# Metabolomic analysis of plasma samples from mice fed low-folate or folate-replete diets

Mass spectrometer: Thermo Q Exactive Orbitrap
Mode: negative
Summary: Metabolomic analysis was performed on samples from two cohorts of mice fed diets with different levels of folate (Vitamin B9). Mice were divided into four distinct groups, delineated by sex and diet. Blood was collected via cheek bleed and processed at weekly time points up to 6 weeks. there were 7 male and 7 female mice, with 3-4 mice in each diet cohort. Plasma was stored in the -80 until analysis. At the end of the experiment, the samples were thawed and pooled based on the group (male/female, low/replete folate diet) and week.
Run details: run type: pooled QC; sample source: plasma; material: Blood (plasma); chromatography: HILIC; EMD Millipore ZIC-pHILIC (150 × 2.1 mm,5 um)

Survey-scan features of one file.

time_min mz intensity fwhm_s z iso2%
13.66 353.179 2.6e4 13 - -
13.66 373.002 2.3e4 28 - -
13.68 309.054 3.7e4 27 - -
13.68 391.003 2.3e4 32 - -
13.70 251.063 3.6e4 22 - -
13.70 235.122 3.5e4 143 - -
13.70 229.081 3.1e4 29 - -
13.70 427.010 2.7e4 27 - -
13.70 448.992 2.5e4 25 - -
13.70 331.185 2.3e4 13 - -
13.72 291.056 9.8e4 27 - -
13.72 381.204 4.2e4 105 - -
13.74 321.201 6.1e4 21 - -
13.74 221.155 4.8e4 233 - -
13.74 328.156 2.5e4 59 - -
13.76 153.113 1.0e5 28 - -
13.76 357.028 5.3e4 28 - -
13.78 356.187 3.0e4 30 - -
13.80 319.064 1.9e5 28 - -
13.84 294.180 7.4e4 311 - -
13.90 96.978 1.3e5 17 - -
13.92 125.900 6.0e4 16 - -
14.04 125.900 5.5e4 14 - -
14.10 341.044 3.1e4 24 - -
14.10 173.097 2.4e4 22 - -
14.12 341.193 8.2e4 19 1 -
14.14 251.053 3.3e4 21 - -
14.16 369.199 2.4e5 16 1 -
14.16 384.193 7.0e4 21 - -
14.16 174.102 5.2e4 23 - -
14.16 362.149 3.9e4 25 - -
14.18 235.079 2.1e5 22 1 -
14.18 301.051 1.1e5 24 - -
14.18 156.078 1.1e5 22 - -
14.18 391.181 5.5e4 14 - -
14.18 211.061 4.5e4 24 - -
14.18 279.069 3.9e4 25 - -
14.18 213.085 3.9e4 18 - -
14.18 275.936 2.8e4 238 - -
14.18 347.217 2.6e4 13 - -
14.20 205.095 8.6e4 22 - -
14.20 379.207 8.2e4 13 - -
14.20 229.062 5.8e4 21 - -
14.20 295.034 4.7e4 21 - -
14.20 293.064 4.6e4 22 - -
14.20 253.077 4.5e4 24 - -
14.20 335.027 3.6e4 21 - -
14.20 182.110 3.5e4 18 - -
14.20 319.050 2.4e4 23 - -
14.22 138.094 1.3e5 21 - -
14.22 317.025 3.5e4 29 - -
14.22 455.015 2.7e4 24 - -
14.26 125.900 3.9e4 10 - -
14.28 187.071 3.7e4 22 - -
14.28 245.088 3.0e4 21 - -
14.36 125.900 5.4e4 10 - -
14.50 319.900 2.5e4 204 - -
14.56 125.900 5.2e4 7 - -
14.56 246.992 3.0e4 15 - -
14.64 125.900 4.7e4 6 - -
14.76 96.978 1.3e5 70 - -
14.76 236.106 5.9e4 317 - -
14.84 125.900 6.3e4 30 - -
14.84 277.932 2.3e4 255 - -
14.93 80.965 2.1e5 48 - -
14.93 299.914 2.5e4 122 - -
14.99 254.907 2.4e4 144 - -
15.01 114.936 4.1e4 46 - -
15.01 168.949 2.9e4 135 - -
15.09 280.904 7.7e4 305 - -
15.11 117.929 6.2e4 103 - -
15.17 192.912 4.7e4 133 - -
15.19 115.077 2.6e5 22 - -
15.21 195.906 1.4e5 146 - -
15.21 125.900 4.7e4 8 - -
15.25 297.918 3.8e4 146 - -
15.27 114.933 3.9e4 12 - -
15.31 172.951 2.5e4 97 - -
15.35 156.956 8.2e4 203 - -
15.39 125.900 5.6e4 16 - -
15.41 398.874 3.7e4 177 - -
15.43 90.972 1.9e5 328 - -
15.47 172.930 2.5e4 128 - -
15.49 206.047 7.5e4 312 - -
15.51 152.972 3.0e4 175 - -
15.53 134.961 4.4e4 192 - -
15.69 322.849 2.5e4 19 - -
15.73 378.844 3.4e4 19 - -
15.73 358.839 2.3e4 14 - -
15.75 260.874 2.5e5 18 - -
15.75 272.884 1.8e5 152 - -
15.75 158.926 8.1e4 19 - -
15.75 286.913 6.4e4 108 - -
15.75 298.830 2.5e4 18 - -
15.75 414.877 2.3e4 21 - -
15.77 406.904 2.6e5 134 1 -
15.77 282.856 1.2e5 18 - -
15.77 254.982 5.9e4 14 - -
15.77 411.091 4.4e4 69 - -
15.77 118.942 4.1e4 22 - -
